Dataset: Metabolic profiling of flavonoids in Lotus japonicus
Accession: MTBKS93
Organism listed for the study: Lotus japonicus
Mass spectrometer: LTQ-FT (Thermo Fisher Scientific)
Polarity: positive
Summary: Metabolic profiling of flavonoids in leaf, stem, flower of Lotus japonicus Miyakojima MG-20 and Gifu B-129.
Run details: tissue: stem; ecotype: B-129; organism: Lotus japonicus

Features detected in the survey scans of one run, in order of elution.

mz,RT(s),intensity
294.2604,2621,5.6e3
1157.5350,2624,3.5e4
567.7777,2624,1.9e4
1136.5121,2624,1.2e4
285.1697,2624,1.1e4
281.1706,2624,1.0e4
1107.5499,2624,9.0e3
229.1411,2624,7.8e3
567.7692,2624,7.1e3
281.1674,2624,6.8e3
1227.5398,2627,1.0e4
989.4965,2627,9.7e3
1077.5496,2631,3.1e4
405.4613,2631,1.2e4
280.9243,2631,5.6e3
236.1839,2633,8.3e3
203.0944,2633,5.8e3
224.7348,2633,5.3e3
379.0388,2637,2.7e4
1106.5471,2637,2.1e4
767.2556,2637,1.9e4
405.4590,2637,1.4e4
844.2663,2637,1.4e4
503.2466,2637,1.2e4
375.2339,2637,7.9e3
559.8624,2637,7.8e3
1102.6288,2637,6.4e3
1103.5659,2641,2.0e4
910.3357,2641,1.8e4
813.2615,2641,1.8e4
549.1247,2641,1.6e4
250.2090,2641,9.4e3
782.3818,2645,1.1e4
305.1426,2645,1.1e4
1098.3852,2645,8.0e3
1127.5260,2645,7.5e3
270.1378,2645,4.9e3
1158.4037,2648,1.7e4
975.5187,2648,1.0e4
559.3687,2648,8.2e3
1124.7874,2648,6.1e3
1207.5277,2652,2.0e4
603.7887,2652,1.6e4
457.2074,2652,1.2e4
1163.3611,2652,1.0e4
564.1882,2652,6.0e3
1229.5599,2656,2.5e4
943.5283,2656,2.3e4
376.0334,2656,2.3e4
1075.3051,2656,1.5e4
1149.3147,2656,1.1e4
367.5686,2656,3.8e3
897.2826,2660,3.8e4
1161.4888,2660,2.1e4
1254.6215,2660,1.6e4
1027.3252,2660,1.2e4
1061.5178,2660,1.2e4
537.6738,2660,1.1e4
1208.4423,2660,1.1e4
960.5250,2660,9.9e3
1133.3044,2660,9.3e3
564.1977,2660,9.3e3
551.8465,2660,7.0e3
683.2191,2663,3.8e4
433.1069,2663,1.8e4
1128.3492,2663,1.4e4
665.2081,2663,1.0e4
1093.3171,2663,6.4e3
609.2584,2663,6.4e3
569.8284,2663,5.6e3
1124.8051,2663,4.1e3
1121.5756,2667,3.2e4
560.2344,2667,2.9e4
565.1894,2667,1.4e4
280.9167,2667,9.1e3
566.6763,2667,6.1e3
561.8630,2667,5.7e3
751.2091,2671,1.2e4
391.2845,2671,8.0e3
589.1916,2671,7.1e3
564.6953,2671,5.4e3
420.8602,2674,2.5e4
315.3967,2674,1.9e4
557.7652,2674,1.6e4
1063.3458,2674,1.5e4
316.1497,2674,1.3e4
250.2094,2674,1.1e4
315.3933,2674,8.8e3
1261.4124,2674,8.6e3
210.4315,2674,6.7e3
1407.6436,2676,3.5e4
315.6460,2676,3.2e4
420.5358,2676,3.2e4
315.8996,2676,3.0e4
1284.0701,2676,2.9e4
1280.5603,2676,2.9e4
653.2787,2676,2.3e4
615.3898,2676,2.2e4
378.0302,2676,2.1e4
315.8970,2676,1.7e4
